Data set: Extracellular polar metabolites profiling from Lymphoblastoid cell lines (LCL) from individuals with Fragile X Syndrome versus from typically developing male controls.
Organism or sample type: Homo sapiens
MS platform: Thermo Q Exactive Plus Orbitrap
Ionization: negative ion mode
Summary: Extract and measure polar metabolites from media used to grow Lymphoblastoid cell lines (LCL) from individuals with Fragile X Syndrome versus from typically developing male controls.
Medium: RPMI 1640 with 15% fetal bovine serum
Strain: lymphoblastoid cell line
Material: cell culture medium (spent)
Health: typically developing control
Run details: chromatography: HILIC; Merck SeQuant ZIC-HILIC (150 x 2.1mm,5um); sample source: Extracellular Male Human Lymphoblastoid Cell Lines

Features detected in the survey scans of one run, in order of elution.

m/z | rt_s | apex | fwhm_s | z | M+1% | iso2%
185.117 | 11 | 5.0e4 | 26 | - | - | -
201.041 | 14 | 4.8e4 | 16 | - | - | -
131.043 | 15 | 6.9e4 | 15 | - | - | -
134.912 | 15 | 6.3e4 | 99 | - | - | -
76.987 | 15 | 5.8e4 | 6 | - | - | -
168.040 | 15 | 5.5e4 | 29 | - | - | -
195.067 | 15 | 5.1e4 | 13 | - | - | -
188.082 | 15 | 4.9e4 | 12 | - | - | -
181.051 | 15 | 4.9e4 | 13 | - | - | -
136.998 | 17 | 7.3e4 | 9 | - | - | -
152.082 | 17 | 6.5e4 | 28 | - | - | -
176.093 | 17 | 6.5e4 | 18 | - | - | -
124.014 | 17 | 6.4e4 | 12 | - | - | -
164.057 | 17 | 6.4e4 | 9 | - | - | -
192.077 | 17 | 6.3e4 | 10 | - | - | -
126.030 | 17 | 5.8e4 | 9 | - | - | -
149.071 | 17 | 5.4e4 | 32 | - | - | -
194.056 | 17 | 5.2e4 | 13 | - | - | -
199.081 | 17 | 5.1e4 | 6 | - | - | -
160.087 | 17 | 4.8e4 | 9 | - | - | -
179.093 | 17 | 4.6e4 | 12 | - | - | -
186.066 | 18 | 4.6e4 | 16 | - | - | -
164.115 | 26 | 5.5e4 | 15 | - | - | -
136.998 | 27 | 7.8e4 | 9 | - | - | -
120.032 | 27 | 4.9e4 | 26 | - | - | -
246.100 | 29 | 7.1e4 | 4 | - | - | -
195.067 | 29 | 6.1e4 | 6 | - | - | -
187.098 | 29 | 5.9e4 | 63 | - | - | -
170.071 | 29 | 5.7e4 | 10 | - | - | -
181.051 | 29 | 5.4e4 | 6 | - | - | -
199.081 | 29 | 5.0e4 | 15 | - | - | -
175.025 | 29 | 4.8e4 | 15 | - | - | -
134.059 | 29 | 4.7e4 | 7 | - | - | -
115.014 | 33 | 8.7e4 | 6 | - | - | -
136.998 | 33 | 6.7e4 | 6 | - | - | -
124.059 | 33 | 6.3e4 | 63 | - | - | -
121.003 | 33 | 6.2e4 | 31 | - | - | -
126.030 | 33 | 5.9e4 | 15 | - | - | -
155.082 | 33 | 5.4e4 | 15 | - | - | -
112.003 | 33 | 5.4e4 | 29 | - | - | -
